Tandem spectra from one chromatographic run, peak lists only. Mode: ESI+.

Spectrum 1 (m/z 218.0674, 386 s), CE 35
54.4048   88%; 63.6298   95%; 65.5522   98%; 71.6798   100%; 100.5274   82%; 103.8187   90%; 154.1013   83%; 198.6637   94%

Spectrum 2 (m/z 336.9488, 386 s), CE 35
57.0702   20%; 59.0494   42%; 67.0140   15%; 67.9866   12%; 71.0859   17%; 85.1014   21%; 103.0756   24%; 156.8857   47%;
247.2286   14%; 318.9388   18%; 336.9497   100%

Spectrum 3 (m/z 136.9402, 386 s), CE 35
58.0734   55%; 81.0701   100%; 95.0858   93%; 110.0355   67%; 119.0357   86%; 123.9441   69%; 126.9381   60%; 129.0672   54%

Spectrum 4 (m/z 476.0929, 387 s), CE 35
62.0603   23%; 110.0941   11%; 161.0314   11%; 188.2125   11%; 198.0534   33%; 206.7568   11%; 216.0641   100%; 217.8319   13%;
232.1648   12%; 269.7123   11%; 293.1599   14%

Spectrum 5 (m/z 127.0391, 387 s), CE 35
57.6887   22%; 58.0655   27%; 84.0813   100%; 104.4147   23%

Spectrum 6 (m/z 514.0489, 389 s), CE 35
54.1028   51%; 58.4441   43%; 66.8132   40%; 68.3127   45%; 79.7940   48%; 97.9878   46%; 123.8679   44%; 173.5341   53%;
199.2670   55%; 254.0198   100%; 449.6030   54%

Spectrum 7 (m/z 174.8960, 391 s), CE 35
78.8786   53%; 112.9204   46%; 158.0815   100%

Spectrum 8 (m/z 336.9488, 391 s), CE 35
57.0702   30%; 59.0494   60%; 71.0858   25%; 103.0758   43%; 154.0868   22%; 156.8859   44%; 157.8533   19%; 170.9456   21%;
222.0381   25%; 245.1251   21%; 336.9502   100%

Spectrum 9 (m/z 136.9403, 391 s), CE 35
81.0701   70%; 90.8830   75%; 94.0402   70%; 103.9943   65%; 119.0357   100%

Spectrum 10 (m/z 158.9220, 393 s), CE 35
53.8284   68%; 69.2215   73%; 71.5920   68%; 72.0813   100%; 76.4358   68%; 78.4861   96%; 103.2391   73%; 141.3553   69%;
144.9087   76%

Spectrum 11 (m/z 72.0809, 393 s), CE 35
54.4732   5%; 57.6447   5%; 63.2054   6%; 68.4930   5%; 72.0812   100%

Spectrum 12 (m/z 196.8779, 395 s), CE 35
82.9014   38%; 137.8914   37%; 159.0701   42%; 196.8787   100%

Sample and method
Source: Vibrio cholerae
Acquired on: Thermo Fusion Orbitrap
Method: hilic pos
Material: bacterial cells
Strain: N16961 background
Sample: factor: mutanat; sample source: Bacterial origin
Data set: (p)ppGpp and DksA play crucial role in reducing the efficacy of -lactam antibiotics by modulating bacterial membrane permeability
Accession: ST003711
